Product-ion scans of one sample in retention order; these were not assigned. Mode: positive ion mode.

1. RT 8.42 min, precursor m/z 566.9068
90.980 71
122.104 77
158.965 327
162.938 77
226.768 71
226.951 999
227.956 170
228.952 89
230.924 65
231.089 59
294.929 59
299.346 56
309.253 80
311.297 56
362.918 155
371.296 59
496.368 68
523.396 59
525.408 54
528.483 77
563.369 146

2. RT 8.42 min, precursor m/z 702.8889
90.979 39
117.051 57
158.963 243
163.003 37
169.056 48
226.953 999
242.923 50
294.937 29
355.272 46
362.927 147
383.319 52
565.123 26
645.353 33

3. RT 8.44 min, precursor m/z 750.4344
158.952 13
226.949 15
269.108 19
327.069 21
351.074 15
387.194 16
401.188 15
447.167 18
453.253 15
487.181 18
489.172 19
505.199 15
521.229 15
522.207 15
653.321 43
654.325 26
684.429 17
693.341 86
694.354 56
695.349 47
696.353 14
705.504 58
709.385 999
710.384 480
711.385 328
712.382 98
713.889 14
718.512 14

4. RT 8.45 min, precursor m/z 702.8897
90.983 26
144.080 26
158.061 49
158.968 333
172.132 29
173.075 30
175.127 41
217.102 38
226.952 999
227.965 39
260.178 40
263.210 29
288.195 21
294.941 100
301.192 39
317.117 22
326.228 50
362.930 414
430.921 106
496.284 22
498.900 29
565.107 40
566.846 26
658.416 23

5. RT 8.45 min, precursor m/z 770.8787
90.981 37
158.965 291
159.974 30
160.968 47
189.147 38
217.093 46
226.954 999
227.952 109
258.147 35
260.158 31
270.175 47
272.210 40
292.963 46
294.936 153
298.223 62
362.930 235
366.327 30
383.994 30
422.879 40
430.912 124
498.900 40
512.402 44
570.875 46
603.400 34
617.495 32
669.602 34
727.495 87
729.506 35

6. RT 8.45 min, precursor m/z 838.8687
90.976 77
122.104 31
130.159 103
145.961 31
158.967 132
159.974 40
170.843 47
195.066 33
226.950 999
271.212 29
294.946 122
311.298 31
314.211 41
352.874 29
362.930 502
364.920 39
367.915 30
430.911 318
431.906 69
432.917 21
498.917 62
499.926 34
558.756 40
565.137 29
566.882 26
634.871 40
824.392 60

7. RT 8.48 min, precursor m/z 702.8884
90.977 49
101.073 30
145.092 34
158.967 389
190.104 34
226.956 999
227.958 24
228.958 50
230.045 24
277.145 33
294.938 75
362.932 112
363.929 33
430.907 63
512.707 40
557.192 47
559.376 35
565.126 35
659.416 38

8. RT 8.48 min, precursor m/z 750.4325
176.066 31
226.959 71
233.071 39
255.115 25
260.179 30
269.107 24
271.192 25
362.929 27
387.222 41
388.191 28
401.183 22
411.113 29
430.906 24
442.315 30
471.151 23
483.195 25
522.233 28
617.228 25
631.425 35
663.514 25
693.349 51
694.358 51
695.362 35
709.385 999
710.389 325
711.389 291
712.391 137
737.397 25

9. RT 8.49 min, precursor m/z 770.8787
122.098 85
158.965 190
214.117 48
226.954 999
227.956 46
228.963 44
270.192 42
272.220 100
274.213 39
286.180 53
288.204 53
294.944 190
310.217 58
344.023 48
357.127 51
362.929 264
363.941 86
430.921 130
431.924 48
439.478 46
483.391 48
498.902 67
513.703 51

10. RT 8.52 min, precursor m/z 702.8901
90.977 172
158.965 156
214.985 81
226.955 999
227.954 62
258.280 107
268.877 49
310.051 78
312.762 86
362.929 177
363.916 70
430.913 52
611.539 60

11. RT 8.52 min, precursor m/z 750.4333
147.119 36
226.937 42
249.173 36
255.114 39
260.158 57
265.231 38
273.106 33
287.188 36
305.221 47
331.132 54
333.068 34
348.292 31
387.199 41
442.314 31
590.537 39
638.297 31
653.329 70
655.313 31
693.359 160
694.365 31
695.355 42
709.128 28
709.385 999
709.969 34
710.393 286
711.387 421
712.383 100
733.696 39

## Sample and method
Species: Pseudomonas aeruginosa
Acquired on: microTOF LC
Extract: ethyl acetate/methanol
Genotype: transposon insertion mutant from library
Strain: PA14
Project: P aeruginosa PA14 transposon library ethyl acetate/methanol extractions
